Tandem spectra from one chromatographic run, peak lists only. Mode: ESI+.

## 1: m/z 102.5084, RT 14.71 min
88.022 [1.00]
79.017 [0.20]
97.027 [0.19]
99.006 [0.10]
99.027 [0.06]
100.010 [0.06]
92.958 [0.04]
91.001 [0.03]
76.931 [0.03]

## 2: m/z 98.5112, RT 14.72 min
96.008 [1.00]
87.003 [0.85]
97.009 [0.72]
88.004 [0.50]
78.998 [0.14]
90.945 [0.11]
77.997 [0.06]
90.989 [0.06]
79.022 [0.06]
83.999 [0.06]
86.007 [0.05]
77.985 [0.05]
82.995 [0.05]
95.009 [0.05]
94.024 [0.03]

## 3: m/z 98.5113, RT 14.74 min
87.004 [1.00]
96.008 [0.62]
97.008 [0.31]
77.997 [0.10]
88.024 [0.05]
88.007 [0.05]
82.993 [0.04]

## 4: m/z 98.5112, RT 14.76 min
96.008 [1.00]
87.003 [0.99]
97.009 [0.29]
88.003 [0.19]
86.005 [0.11]
77.997 [0.06]

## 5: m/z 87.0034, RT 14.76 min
87.001 [1.00]
76.999 [0.65]
82.503 [0.43]

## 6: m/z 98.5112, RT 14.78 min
87.003 [1.00]
96.008 [0.59]
97.009 [0.26]
88.004 [0.08]
77.999 [0.07]
79.013 [0.05]
90.006 [0.04]
87.117 [0.04]
90.947 [0.04]
95.012 [0.04]

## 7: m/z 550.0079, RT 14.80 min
526.995 [1.00]
133.968 [0.21]
527.495 [0.21]
527.987 [0.14]
537.509 [0.13]
537.993 [0.13]
499.786 [0.12]
470.970 [0.12]
115.959 [0.11]
175.986 [0.11]
243.942 [0.10]
518.999 [0.10]
519.762 [0.10]
488.235 [0.10]
525.959 [0.10]
338.913 [0.09]
390.340 [0.09]
100.951 [0.09]
114.953 [0.09]
469.996 [0.09]
498.979 [0.09]
507.498 [0.09]
526.498 [0.09]
538.503 [0.09]
472.870 [0.09]
290.931 [0.08]
474.443 [0.08]
257.971 [0.08]
485.753 [0.08]
170.896 [0.08]
206.957 [0.08]
476.260 [0.08]
495.281 [0.08]
498.487 [0.08]
246.917 [0.07]
287.944 [0.07]

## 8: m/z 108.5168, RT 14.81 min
87.004 [1.00]
96.008 [0.42]
77.997 [0.16]
86.006 [0.15]
98.013 [0.11]
97.028 [0.09]
105.013 [0.07]
82.996 [0.07]

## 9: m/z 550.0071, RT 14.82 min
526.997 [1.00]
115.957 [0.36]
133.968 [0.36]
519.004 [0.28]
527.995 [0.28]
527.491 [0.21]
515.925 [0.14]
321.928 [0.13]
537.007 [0.13]
509.750 [0.11]
538.009 [0.11]
117.969 [0.11]
431.941 [0.11]
447.830 [0.11]
451.730 [0.11]
523.696 [0.10]
227.919 [0.10]
508.495 [0.10]
212.911 [0.09]
232.926 [0.09]
372.865 [0.09]
445.799 [0.09]
459.477 [0.09]
459.682 [0.09]
463.492 [0.09]
483.862 [0.09]
516.242 [0.09]
370.973 [0.09]
394.799 [0.09]
502.725 [0.09]
221.881 [0.08]
283.907 [0.08]
350.814 [0.08]
395.477 [0.08]
471.493 [0.08]
523.950 [0.08]

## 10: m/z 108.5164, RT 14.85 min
87.003 [1.00]
96.009 [0.42]
77.999 [0.27]
97.026 [0.16]
95.011 [0.15]
99.945 [0.11]
82.994 [0.10]
105.013 [0.06]
89.036 [0.05]
87.061 [0.05]
106.032 [0.05]
98.015 [0.05]
94.970 [0.05]
98.955 [0.04]
88.002 [0.04]
97.954 [0.04]

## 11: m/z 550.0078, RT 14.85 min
526.991 [1.00]
527.487 [0.29]
115.959 [0.26]
133.967 [0.23]
152.985 [0.22]
537.997 [0.20]
522.926 [0.17]
226.909 [0.16]
418.806 [0.16]
155.981 [0.16]
360.987 [0.15]
500.824 [0.15]
336.738 [0.15]
537.012 [0.14]
538.503 [0.14]
321.935 [0.13]
317.932 [0.13]
434.772 [0.13]
337.949 [0.13]
536.979 [0.13]
527.992 [0.12]
532.388 [0.12]
537.462 [0.12]
525.999 [0.11]
523.504 [0.11]
528.161 [0.11]
528.500 [0.11]
237.945 [0.10]
328.715 [0.10]
510.011 [0.10]
481.801 [0.10]
496.465 [0.10]
519.498 [0.10]
539.494 [0.10]
317.306 [0.10]
395.464 [0.10]

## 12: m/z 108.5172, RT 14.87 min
87.004 [1.00]
96.008 [0.75]
86.005 [0.16]
77.999 [0.15]
97.027 [0.11]
95.010 [0.07]
106.032 [0.06]
90.947 [0.05]
99.949 [0.05]
90.902 [0.05]
88.035 [0.04]
97.011 [0.04]

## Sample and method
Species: Citrus sinensis
MS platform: maXis 4G
Study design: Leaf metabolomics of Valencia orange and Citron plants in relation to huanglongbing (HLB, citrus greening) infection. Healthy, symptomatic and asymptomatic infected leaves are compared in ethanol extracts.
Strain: Valencia orange
Material: leaf
Extract: ethanol
Data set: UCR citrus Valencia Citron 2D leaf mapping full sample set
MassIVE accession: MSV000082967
